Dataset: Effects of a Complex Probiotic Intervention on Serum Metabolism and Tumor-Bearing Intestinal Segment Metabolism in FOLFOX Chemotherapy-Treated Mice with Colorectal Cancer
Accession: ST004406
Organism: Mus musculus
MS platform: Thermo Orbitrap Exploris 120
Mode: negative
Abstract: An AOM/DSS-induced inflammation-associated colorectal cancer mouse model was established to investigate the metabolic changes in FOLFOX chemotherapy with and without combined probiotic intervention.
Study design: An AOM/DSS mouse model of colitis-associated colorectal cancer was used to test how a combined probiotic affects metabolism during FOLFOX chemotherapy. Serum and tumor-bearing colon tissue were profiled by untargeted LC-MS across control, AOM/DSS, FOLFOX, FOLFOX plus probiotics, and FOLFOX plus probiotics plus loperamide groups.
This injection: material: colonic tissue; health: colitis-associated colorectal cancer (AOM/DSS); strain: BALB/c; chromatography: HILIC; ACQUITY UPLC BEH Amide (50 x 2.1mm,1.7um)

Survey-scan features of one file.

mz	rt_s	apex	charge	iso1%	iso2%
335.217	156	3.7e5	-	-	-
322.113	156	3.6e5	-	-	-
548.374	156	3.6e5	-	-	-
304.150	156	3.3e5	-	-	-
330.166	156	3.2e5	-	-	-
251.124	156	3.0e5	-	-	-
340.160	156	3.0e5	-	-	-
268.121	156	2.9e5	-	-	-
278.123	156	2.8e5	-	-	-
113.024	156	2.8e5	-	-	-
307.150	156	2.7e5	-	-	-
323.144	156	2.3e5	-	-	-
233.113	156	2.3e5	-	-	-
252.144	156	2.1e5	-	-	-
292.150	156	1.8e5	-	-	-
322.161	156	1.7e5	-	-	-
296.181	157	1.9e6	1	11	-
212.090	157	1.5e6	1	8	-
227.139	157	1.4e6	1	14	-
154.036	157	9.2e5	1	6	-
99.008	157	8.3e5	-	-	-
283.163	157	5.7e5	-	-	-
130.093	157	4.9e5	-	-	-
226.074	157	2.9e5	-	-	-
130.095	157	2.2e5	-	-	-
215.065	157	2.1e5	-	-	-
258.029	157	1.9e5	-	-	-
279.191	157	1.9e5	-	-	-
619.448	157	1.7e5	-	-	-
352.160	157	1.5e5	-	-	-
181.047	158	1.6e6	-	-	-
323.117	158	6.9e5	-	-	-
225.108	158	6.0e5	-	-	-
149.045	158	5.7e5	-	-	-
278.087	158	4.9e5	-	-	-
74.024	158	3.3e5	-	-	-
299.136	158	2.4e5	-	-	-
343.171	158	2.3e5	-	-	-
176.056	158	2.3e5	-	-	-
183.028	158	2.1e5	-	-	-
277.216	158	1.9e5	-	-	-
138.042	158	1.9e5	-	-	-
198.089	158	1.9e5	-	-	-
260.077	158	1.8e5	-	-	-
359.149	158	1.8e5	-	-	-
116.035	158	1.3e6	-	-	-
272.098	158	1.1e6	1	21	-
139.026	158	1.0e6	-	-	-
129.019	158	7.5e5	-	-	-
395.255	158	6.0e5	1	22	-
348.126	158	2.8e5	-	-	-
468.169	158	2.6e5	-	-	-
367.104	158	2.4e5	-	-	-
221.066	158	2.4e5	-	-	-
306.251	158	1.9e5	-	-	-
281.013	158	1.9e5	-	-	-
96.020	158	1.8e5	-	-	-
365.088	158	1.8e5	-	-	-
272.124	158	1.7e5	-	-	-
264.034	158	1.6e5	-	-	-
229.144	159	1.2e6	1	15	-
305.017	159	2.1e5	-	-	-
663.289	159	2.0e5	-	-	-
228.083	160	7.7e5	-	-	-
235.075	160	3.2e5	-	-	-
142.050	160	2.8e5	-	-	-
172.061	160	2.6e5	-	-	-
226.057	160	2.3e5	-	-	-
301.129	160	2.1e5	-	-	-
354.101	160	1.9e5	-	-	-
187.108	160	1.8e6	1	8	-
156.990	160	1.6e6	-	-	-
283.077	160	7.7e5	1	8	-
143.991	160	3.9e5	-	-	-
156.052	160	1.9e5	-	-	-
379.134	160	1.5e5	-	-	-
219.977	161	6.6e5	-	-	-
299.005	161	4.4e5	-	-	-
218.006	161	3.7e5	1	22	-
203.999	161	3.1e5	-	-	-
267.008	161	1.8e5	-	-	-
130.050	162	6.1e5	-	-	-
299.072	162	3.0e5	-	-	-
251.103	162	2.6e5	-	-	-
259.069	162	2.3e5	-	-	-
162.939	162	1.5e5	-	-	-
272.061	162	7.7e5	-	-	-
244.043	162	5.8e5	-	-	-
661.274	162	3.7e5	-	-	-
284.061	162	3.5e5	-	-	-
298.069	162	3.3e5	-	-	-
311.163	162	2.8e5	-	-	-
314.138	162	2.1e5	-	-	-
240.035	162	1.6e5	-	-	-
448.043	162	1.5e5	-	-	-
290.054	163	2.0e6	1	18	17
236.004	163	1.8e6	1	6	-
230.046	163	1.6e6	1	7	-
306.032	163	1.5e6	1	10	5
226.996	163	1.1e6	1	7	33
